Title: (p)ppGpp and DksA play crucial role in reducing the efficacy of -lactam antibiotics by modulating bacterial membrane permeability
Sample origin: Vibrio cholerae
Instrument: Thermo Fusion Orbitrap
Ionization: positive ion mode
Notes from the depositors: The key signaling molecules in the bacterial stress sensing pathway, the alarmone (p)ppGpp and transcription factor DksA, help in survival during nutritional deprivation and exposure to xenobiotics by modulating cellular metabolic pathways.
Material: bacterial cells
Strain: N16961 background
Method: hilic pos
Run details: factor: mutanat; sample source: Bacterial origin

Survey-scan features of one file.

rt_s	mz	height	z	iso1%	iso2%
253	446.5910	4.9e3	-	-	-
253	733.9965	4.2e3	-	-	-
254	484.2542	4.5e4	-	-	-
254	289.7771	1.7e4	-	-	-
254	663.4537	1.5e4	-	-	-
254	82.0527	1.2e4	-	-	-
254	866.5253	1.2e4	-	-	-
254	885.4574	1.2e4	-	-	-
254	778.8136	8.8e3	-	-	-
254	925.3188	6.8e3	-	-	-
254	282.2792	6.8e3	-	-	-
254	892.4099	6.7e3	-	-	-
254	834.6491	6.4e3	-	-	-
254	172.1526	6.2e3	-	-	-
254	136.1050	6.0e3	-	-	-
254	538.1626	5.9e3	-	-	-
254	852.5485	5.2e3	-	-	-
254	572.4370	4.5e3	-	-	-
254	89.0598	4.2e3	-	-	-
254	643.4666	4.1e3	-	-	-
256	244.0928	5.3e4	1	9	-
256	112.0507	4.1e4	-	-	-
256	94.0653	1.8e4	-	-	-
256	864.5284	1.5e4	-	-	-
256	254.9668	1.3e4	-	-	-
256	903.4291	9.3e3	-	-	-
256	266.7531	6.2e3	-	-	-
256	553.3691	5.7e3	-	-	-
256	188.1281	5.4e3	-	-	-
256	839.6047	4.8e3	-	-	-
256	461.0568	4.8e3	-	-	-
256	909.3452	4.6e3	-	-	-
256	844.7329	4.3e3	-	-	-
256	263.2493	4.2e3	-	-	-
258	123.0792	3.1e4	-	-	-
258	139.9147	2.3e4	-	-	-
258	282.0487	2.1e4	-	-	-
258	202.1438	1.7e4	-	-	-
258	188.8253	1.7e4	-	-	-
258	365.7072	1.1e4	-	-	-
258	929.3133	7.5e3	-	-	-
258	844.6351	5.7e3	-	-	-
258	855.5785	5.7e3	-	-	-
258	264.2534	5.4e3	-	-	-
258	502.2648	5.1e3	-	-	-
258	416.6156	4.9e3	-	-	-
258	760.2206	4.8e3	-	-	-
258	491.2682	4.6e3	-	-	-
258	123.0918	4.2e3	-	-	-
260	868.5228	9.4e3	-	-	-
260	884.4966	8.5e3	-	-	-
260	890.4129	6.9e3	-	-	-
260	850.5512	6.7e3	-	-	-
260	298.7259	6.0e3	-	-	-
260	215.8446	6.0e3	-	-	-
260	943.2905	5.8e3	-	-	-
260	589.5023	5.6e3	-	-	-
260	912.3785	5.6e3	-	-	-
260	945.2876	5.5e3	-	-	-
260	829.6220	5.4e3	-	-	-
260	578.3172	5.0e3	-	-	-
260	897.4380	4.6e3	-	-	-
260	226.1591	4.2e3	-	-	-
261	320.7167	3.4e4	-	-	-
261	260.1606	1.1e4	-	-	-
261	497.5984	8.9e3	-	-	-
261	556.2754	7.1e3	-	-	-
261	293.1748	6.9e3	-	-	-
261	871.4808	6.6e3	-	-	-
261	865.5645	6.4e3	-	-	-
261	522.5975	6.0e3	-	-	-
261	289.2374	5.6e3	-	-	-
261	645.4635	5.3e3	-	-	-
261	382.6699	4.8e3	-	-	-
261	99.0806	4.8e3	-	-	-
261	920.3636	4.7e3	-	-	-
261	932.2711	4.6e3	-	-	-
261	392.2281	4.3e3	-	-	-
261	550.6288	4.2e3	-	-	-
261	372.3191	4.2e3	-	-	-
263	114.8939	4.4e4	-	-	-
263	681.4837	1.6e4	-	-	-
263	136.0216	1.3e4	-	-	-
263	862.5311	1.0e4	-	-	-
263	354.2851	1.0e4	-	-	-
263	906.3868	8.5e3	-	-	-
263	664.4575	8.1e3	-	-	-
263	263.1391	6.8e3	-	-	-
263	450.6108	6.6e3	-	-	-
263	764.3489	6.0e3	-	-	-
263	860.5336	5.9e3	-	-	-
263	509.5776	5.0e3	-	-	-
263	221.1384	4.1e3	-	-	-
265	536.1655	1.6e4	-	-	-
265	421.6684	1.1e4	-	-	-
265	248.7813	9.7e3	-	-	-
265	359.9835	6.4e3	-	-	-
265	357.2402	5.9e3	-	-	-
265	306.7400	5.9e3	-	-	-
265	328.8994	5.5e3	-	-	-
265	926.3553	5.3e3	-	-	-
265	151.0965	4.7e3	-	-	-
265	818.6751	4.6e3	-	-	-
265	849.5902	4.4e3	-	-	-
265	532.4396	4.4e3	-	-	-
267	262.7580	4.7e4	-	-	-
267	318.7195	2.3e4	-	-	-
267	340.6855	1.4e4	-	-	-
267	361.7124	1.3e4	-	-	-
267	398.6440	1.2e4	-	-	-
267	345.7385	1.1e4	-	-	-
267	513.5723	9.0e3	-	-	-
267	100.1122	6.5e3	-	-	-
267	419.6711	6.5e3	-	-	-
267	876.5077	5.4e3	-	-	-
267	273.1673	4.8e3	-	-	-
267	573.5282	4.8e3	-	-	-
267	438.3791	4.4e3	-	-	-
268	334.6934	3.5e4	-	-	-
268	264.7554	2.2e4	-	-	-
268	402.2124	1.8e4	-	-	-
268	564.4806	6.3e3	-	-	-
268	343.2246	4.4e3	-	-	-
270	157.1224	1.6e4	-	-	-
270	618.4443	1.5e4	-	-	-
270	219.1340	1.1e4	-	-	-
270	526.5406	9.9e3	-	-	-
270	571.5308	7.8e3	-	-	-
270	976.1276	6.5e3	-	-	-
270	116.0166	5.7e3	-	-	-
270	768.3070	5.2e3	-	-	-
270	267.1720	5.0e3	-	-	-
270	374.6557	4.7e3	-	-	-
270	269.2112	4.2e3	-	-	-
272	775.8556	2.7e4	-	-	-
272	754.9257	2.2e4	-	-	-
272	752.9292	2.1e4	-	-	-
272	777.8526	2.1e4	-	-	-
272	773.8581	1.9e4	-	-	-
272	758.9197	1.3e4	-	-	-
272	801.7401	1.3e4	-	-	-
272	294.2906	8.8e3	-	-	-
272	771.8611	7.9e3	-	-	-
272	356.1202	7.6e3	-	-	-
272	759.8810	7.0e3	-	-	-
272	802.7760	6.7e3	-	-	-
272	805.7343	6.2e3	-	-	-
272	170.0964	5.9e3	-	-	-
272	224.7932	5.7e3	-	-	-
272	175.0017	5.7e3	-	-	-
272	399.2507	4.1e3	-	-	-
274	235.1540	2.0e4	-	-	-
274	546.5091	1.4e4	-	-	-
274	782.8076	8.0e3	-	-	-
274	604.4679	6.8e3	-	-	-
274	222.0972	6.5e3	-	-	-
274	230.1580	5.4e3	-	-	-
274	994.0991	5.0e3	-	-	-
274	124.0870	4.8e3	-	-	-
274	479.6272	4.8e3	-	-	-
276	470.5792	2.5e4	-	-	-
276	96.9219	1.8e4	-	-	-
276	244.0793	8.9e3	-	-	-
276	676.4031	6.9e3	-	-	-
276	315.9307	6.6e3	-	-	-
276	992.1020	6.1e3	-	-	-
276	75.0999	4.8e3	-	-	-
276	570.4579	4.3e3	-	-	-
277	247.2169	2.6e4	-	-	-
277	241.9981	1.4e4	-	-	-
277	622.4391	7.7e3	-	-	-
277	701.4097	7.7e3	-	-	-
277	638.4131	7.2e3	-	-	-
277	569.5335	6.4e3	-	-	-
277	349.7332	6.3e3	-	-	-
277	302.7456	6.2e3	-	-	-
277	103.0543	6.0e3	-	-	-
277	490.5481	5.8e3	-	-	-
277	990.1045	5.6e3	-	-	-
279	291.2166	3.7e4	-	-	-
279	136.1121	2.7e4	-	-	-
279	468.5819	2.7e4	-	-	-
279	260.0531	2.4e4	-	-	-
279	486.5533	2.2e4	-	-	-
279	180.1019	2.0e4	-	-	-
279	544.5118	1.8e4	-	-	-
279	560.4858	1.5e4	-	-	-
279	488.5506	1.4e4	-	-	-
279	562.4832	1.4e4	-	-	-
279	482.5587	1.0e4	-	-	-
279	495.6010	9.7e3	-	-	-
279	430.2437	9.7e3	-	-	-
279	602.4705	9.3e3	-	-	-
279	324.7115	8.5e3	-	-	-
279	333.9857	8.4e3	-	-	-
279	511.5749	8.3e3	-	-	-
279	678.4003	7.6e3	-	-	-
279	226.0240	6.0e3	-	-	-
279	409.9156	5.6e3	-	-	-
279	116.0707	4.9e3	-	-	-
279	706.3534	4.7e3	-	-	-
279	230.8101	4.7e3	-	-	-
279	306.2639	4.6e3	-	-	-
279	481.8511	4.4e3	-	-	-
281	205.0972	4.8e4	1	15	-
281	188.0706	2.3e4	-	-	-
281	408.6261	1.6e4	-	-	-
281	542.5145	1.6e4	-	-	-
281	228.2322	1.6e4	-	-	-
281	414.6181	1.4e4	-	-	-
281	620.4416	1.4e4	-	-	-
281	558.4886	1.4e4	-	-	-
281	528.5378	1.2e4	-	-	-
281	616.4472	1.1e4	-	-	-
281	694.3741	1.1e4	-	-	-
281	692.3771	1.0e4	-	-	-
281	204.0867	9.9e3	-	-	-
281	376.6781	9.5e3	-	-	-
281	636.4158	9.4e3	-	-	-
281	690.3798	8.8e3	-	-	-
281	548.5065	8.3e3	-	-	-
281	696.3716	8.0e3	-	-	-
281	530.5351	7.5e3	-	-	-
281	251.2047	7.3e3	-	-	-
281	474.5741	7.2e3	-	-	-
281	456.6026	6.9e3	-	-	-
281	712.3453	6.7e3	-	-	-
281	708.3509	6.6e3	-	-	-
281	172.8514	6.5e3	-	-	-
281	710.3480	6.0e3	-	-	-
281	540.5173	5.9e3	-	-	-
281	770.3040	5.9e3	-	-	-
281	556.4913	5.6e3	-	-	-
281	407.9183	5.4e3	-	-	-
281	974.1304	5.3e3	-	-	-
281	674.4060	4.8e3	-	-	-
281	766.3094	4.6e3	-	-	-
283	484.5559	2.0e4	-	-	-
283	634.4183	9.7e3	-	-	-
283	320.2877	8.5e3	-	-	-
283	600.4729	7.9e3	-	-	-
283	259.1653	7.4e3	-	-	-
283	585.5075	6.2e3	-	-	-
283	192.0398	5.1e3	-	-	-
284	297.0582	2.0e4	-	-	-
284	208.0137	1.2e4	-	-	-
284	610.1844	1.1e4	-	-	-
284	298.0969	1.1e4	-	-	-
284	632.4214	7.9e3	-	-	-
284	284.2948	7.6e3	-	-	-
284	189.8900	6.9e3	-	-	-
284	322.1803	6.1e3	-	-	-
284	243.0603	5.5e3	-	-	-
284	264.2534	4.9e3	-	-	-
284	205.0860	4.5e3	-	-	-
286	153.0407	4.9e4	-	-	-
286	360.9947	3.8e4	-	-	-
286	159.0917	2.2e4	-	-	-
286	345.0209	1.3e4	-	-	-
286	255.2193	1.2e4	-	-	-
286	307.0650	1.1e4	-	-	-
286	292.9937	1.1e4	-	-	-
286	157.0761	8.9e3	-	-	-
286	722.5095	7.5e3	-	-	-
286	434.9276	5.8e3	-	-	-
286	351.3300	5.2e3	-	-	-
286	99.0806	5.1e3	-	-	-
288	162.0761	2.9e4	-	-	-
288	184.1332	1.9e4	-	-	-
288	144.0656	8.1e3	-	-	-
290	342.0869	1.5e4	-	-	-
290	677.7412	8.9e3	-	-	-
290	182.1176	5.2e3	-	-	-
290	125.1074	4.7e3	-	-	-
292	527.8788	2.0e4	-	-	-
292	547.8473	1.7e4	-	-	-
292	364.7929	1.2e4	-	-	-
292	471.9173	1.1e4	-	-	-
292	283.0912	1.0e4	-	-	-
292	153.0538	8.8e3	-	-	-
292	423.0065	8.7e3	-	-	-
292	292.8578	7.8e3	-	-	-
292	605.8061	7.7e3	-	-	-
292	615.4040	6.2e3	-	-	-
292	513.9020	6.1e3	-	-	-
292	682.4876	5.3e3	-	-	-
292	343.1553	5.1e3	-	-	-
292	437.9389	4.7e3	-	-	-
293	194.9456	4.6e4	-	-	-
293	232.9016	2.9e4	-	-	-
293	290.8603	1.7e4	-	-	-
293	535.9963	1.1e4	-	-	-
293	178.9717	1.1e4	-	-	-
293	137.0652	7.8e3	-	-	-
293	679.7385	7.2e3	-	-	-
293	419.9669	6.9e3	-	-	-
293	647.8848	6.6e3	-	-	-
293	902.8741	6.3e3	-	-	-
293	316.0889	6.1e3	-	-	-
293	444.9885	6.0e3	-	-	-
293	649.8823	5.9e3	-	-	-
293	462.0637	5.4e3	-	-	-
293	691.7179	5.3e3	-	-	-
293	388.8843	5.2e3	-	-	-
293	675.7440	5.0e3	-	-	-
293	178.1226	4.8e3	-	-	-
295	433.9434	5.6e4	1	13	53
295	567.1908	3.9e4	1	26	-
295	380.0135	3.2e4	-	-	-
295	543.8527	2.6e4	-	-	-
295	344.0369	2.4e4	-	-	-
295	306.8341	2.3e4	-	-	-
295	643.1027	1.7e4	-	-	-
295	320.0392	1.4e4	-	-	-
295	755.0090	1.3e4	-	-	-
295	603.8087	1.3e4	-	-	-
295	737.0379	1.1e4	-	-	-
295	478.0376	1.1e4	-	-	-
295	589.1728	1.1e4	-	-	-
295	507.8760	1.0e4	-	-	-
295	693.7151	1.0e4	-	-	-
295	681.0764	1.0e4	-	-	-
295	531.8732	8.8e3	-	-	-
295	183.0626	7.7e3	-	-	-
295	509.8734	7.6e3	-	-	-
295	315.1049	7.2e3	-	-	-
295	511.9049	7.1e3	-	-	-
295	812.9676	7.0e3	-	-	-
295	453.9462	7.0e3	-	-	-
295	350.9283	6.9e3	-	-	-
295	338.0499	5.6e3	-	-	-
295	886.9004	5.4e3	-	-	-
295	226.1802	5.2e3	-	-	-
295	583.8060	4.8e3	-	-	-
297	605.1467	5.6e4	1	22	-
297	545.8499	3.6e4	-	-	-
297	285.0961	2.8e4	-	-	-
297	529.8758	2.5e4	-	-	-
297	753.0117	2.1e4	-	-	-
297	282.0834	2.1e4	-	-	-
297	679.0791	2.0e4	-	-	-
297	469.9200	1.8e4	-	-	-
297	619.7826	1.6e4	-	-	-
297	300.0939	1.5e4	-	-	-
297	417.9694	1.3e4	-	-	-
297	627.1286	1.3e4	-	-	-
297	617.7854	1.2e4	-	-	-
297	621.7799	1.2e4	-	-	-
297	382.0108	1.2e4	-	-	-
297	272.0991	1.2e4	-	-	-
297	828.9415	1.1e4	-	-	-
297	601.8116	8.8e3	-	-	-
297	739.0350	7.6e3	-	-	-
297	826.9440	7.3e3	-	-	-
297	839.2889	6.5e3	-	-	-
297	455.9434	6.0e3	-	-	-
297	526.4315	5.5e3	-	-	-
297	767.6475	5.2e3	-	-	-
297	572.8691	5.0e3	-	-	-
297	753.6711	4.9e3	-	-	-
297	458.6943	4.8e3	-	-	-
297	299.1100	4.6e3	-	-	-
297	755.6683	4.6e3	-	-	-
297	573.9522	4.3e3	-	-	-
297	328.0630	4.2e3	-	-	-
299	342.1521	3.8e4	-	-	-
299	244.1115	3.1e4	1	18	-
299	323.0521	2.0e4	-	-	-
299	421.3172	1.9e4	-	-	-
299	515.9933	1.3e4	-	-	-
299	460.9624	1.2e4	-	-	-
299	449.3488	1.1e4	-	-	-
299	500.0193	1.1e4	-	-	-
299	270.8757	1.0e4	-	-	-
299	695.7124	9.0e3	-	-	-
299	198.0074	8.5e3	-	-	-
299	288.0940	7.9e3	-	-	-
299	525.2809	7.3e3	-	-	-
299	202.1438	7.2e3	-	-	-
299	721.8174	7.1e3	-	-	-
299	723.8147	6.9e3	-	-	-
299	156.0517	5.4e3	-	-	-
299	769.6449	5.4e3	-	-	-
299	338.3418	4.8e3	-	-	-
300	184.1332	4.3e4	-	-	-
300	764.5435	3.8e4	1	43	-
300	332.3312	2.7e4	-	-	-
300	688.4913	2.4e4	1	46	-
300	274.2740	2.2e4	-	-	-
300	268.8783	2.1e4	-	-	-
300	716.5226	2.0e4	1	61	-
300	216.9276	1.9e4	-	-	-
300	242.2842	1.9e4	-	-	-
300	227.0429	1.9e4	-	-	-
300	721.5067	1.5e4	-	-	-
300	691.5106	1.3e4	-	-	-
300	308.8317	1.3e4	-	-	-
300	366.7902	1.2e4	-	-	-
300	382.7642	1.2e4	-	-	-
300	252.9043	1.1e4	-	-	-
